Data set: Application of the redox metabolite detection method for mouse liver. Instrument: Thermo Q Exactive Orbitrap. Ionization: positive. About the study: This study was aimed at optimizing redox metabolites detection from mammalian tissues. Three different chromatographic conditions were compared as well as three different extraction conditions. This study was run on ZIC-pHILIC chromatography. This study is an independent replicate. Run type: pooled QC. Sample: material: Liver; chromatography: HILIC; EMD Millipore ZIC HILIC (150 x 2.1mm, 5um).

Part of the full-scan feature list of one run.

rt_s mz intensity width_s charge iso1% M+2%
799 128.954 7.7e5 7 - - -
804 139.018 2.5e5 11 - - -
804 161.129 1.4e5 22 - - -
806 74.097 2.2e6 13 - - -
806 136.950 1.5e5 469 - - -
819 139.018 1.9e5 18 - - -
826 128.954 8.0e5 15 - - -
826 162.929 1.2e5 438 - - -
847 147.113 7.9e5 24 1 7 -
848 128.954 7.6e5 23 - - -
850 130.086 4.2e5 24 1 7 -
856 74.097 2.4e6 5 - - -
857 246.181 6.1e5 23 1 13 -
859 74.097 2.6e6 20 - - -
862 139.018 2.0e5 44 - - -
863 128.954 7.7e5 8 - - -
871 74.097 2.2e6 6 - - -
873 128.954 7.6e5 12 - - -
873 137.071 1.4e5 38 - - -
877 74.097 2.7e6 9 - - -
883 175.119 2.6e5 26 1 7 -
886 128.954 8.4e5 11 - - -
889 185.127 1.7e5 24 - - -
892 74.097 2.5e6 51 - - -
892 139.018 1.9e5 44 - - -
895 128.954 7.7e5 9 - - -
897 123.040 1.5e5 205 - - -
909 128.954 7.8e5 12 - - -
919 139.018 1.8e5 12 - - -
928 128.954 7.3e5 29 - - -
943 139.018 1.9e5 38 - - -
945 74.097 2.2e6 26 - - -
959 128.954 7.1e5 18 - - -
965 74.097 2.3e6 15 - - -
969 139.018 1.5e5 6 - - -
977 74.097 2.4e6 17 - - -
983 128.954 6.8e5 21 - - -
1001 74.097 1.9e6 18 - - -
1002 139.018 1.8e5 80 - - -
1005 128.954 6.7e5 18 - - -
1014 128.954 6.4e5 11 - - -
1045 128.954 5.8e5 11 - - -
1052 274.994 9.4e4 207 - - -
1058 139.018 1.4e5 8 - - -
1060 128.954 6.0e5 26 - - -
1063 135.102 6.2e5 116 - - -
1063 139.018 1.6e5 6 - - -
1066 128.954 5.6e5 8 - - -
1067 197.017 1.3e5 208 - - -
1075 297.960 1.1e5 238 - - -
1081 128.954 6.5e5 14 - - -
1090 273.960 1.0e5 202 - - -
1099 198.001 1.6e5 202 - - -
1099 139.018 1.6e5 47 - - -
1099 374.903 1.2e5 256 - - -
1102 274.944 8.4e4 219 - - -
1106 128.954 7.5e5 6 - - -
1117 128.954 9.0e5 15 - - -
1118 74.097 2.1e6 115 - - -
1118 111.092 8.3e4 294 - - -
1129 128.954 1.0e6 12 - - -
1137 296.926 1.8e5 154 - - -
1138 139.018 1.2e5 38 - - -
1140 219.983 8.0e4 151 - - -
1152 128.954 1.6e6 23 - - -
1156 218.949 1.5e5 110 - - -
1159 362.898 9.6e4 81 - - -
1159 186.944 8.7e4 112 - - -
1165 202.922 2.8e5 112 - - -
1165 268.893 1.4e5 56 - - -
1170 242.914 1.1e5 57 - - -
1173 139.018 1.0e5 9 - - -
1177 128.954 3.4e6 26 - - -
1177 374.857 1.1e5 47 - - -
1182 128.954 3.6e6 24 1 1 1
1182 274.910 7.3e5 38 1 3 -
1182 168.946 4.1e5 45 - - -
1182 380.874 2.3e5 35 - - -
1182 140.972 1.9e5 75 - - -
1182 308.886 1.7e5 50 - - -
1182 208.939 1.2e5 42 - - -
1182 414.850 9.5e4 42 - - -
1183 234.918 8.4e5 41 1 3 -
1183 340.882 3.3e5 38 - - -
1183 446.846 1.8e5 32 - - -
1183 180.964 1.7e5 51 - - -
1183 318.900 1.0e5 36 - - -
1183 424.864 8.3e4 33 - - -
1183 402.882 7.7e4 38 - - -
1188 234.077 1.2e5 98 - - -
1188 202.069 9.1e4 74 - - -
1189 486.839 1.2e5 29 - - -
1189 552.811 9.5e4 32 - - -
1194 144.928 2.3e5 51 - - -
1194 139.018 8.2e4 17 - - -
1203 144.928 8.2e5 9 - - -
1203 290.884 1.4e5 21 - - -
1204 250.892 1.9e5 24 - - -
1213 144.928 1.1e6 33 - - -
1216 306.858 9.5e4 50 - - -
1220 266.865 1.6e5 50 - - -
1223 139.018 8.1e4 42 - - -
1224 322.832 1.1e5 38 - - -
1229 216.868 1.0e5 35 - - -
1233 160.901 1.2e6 41 - - -
1233 162.900 1.8e5 41 - - -
1233 200.894 1.3e5 45 - - -
1233 234.870 9.9e4 44 - - -
1236 176.875 6.6e5 29 - - -
1236 282.839 2.1e5 33 - - -
1236 178.874 1.3e5 30 - - -
1236 298.813 1.3e5 30 - - -
1238 94.930 1.7e5 33 - - -
1250 144.928 7.5e5 12 - - -
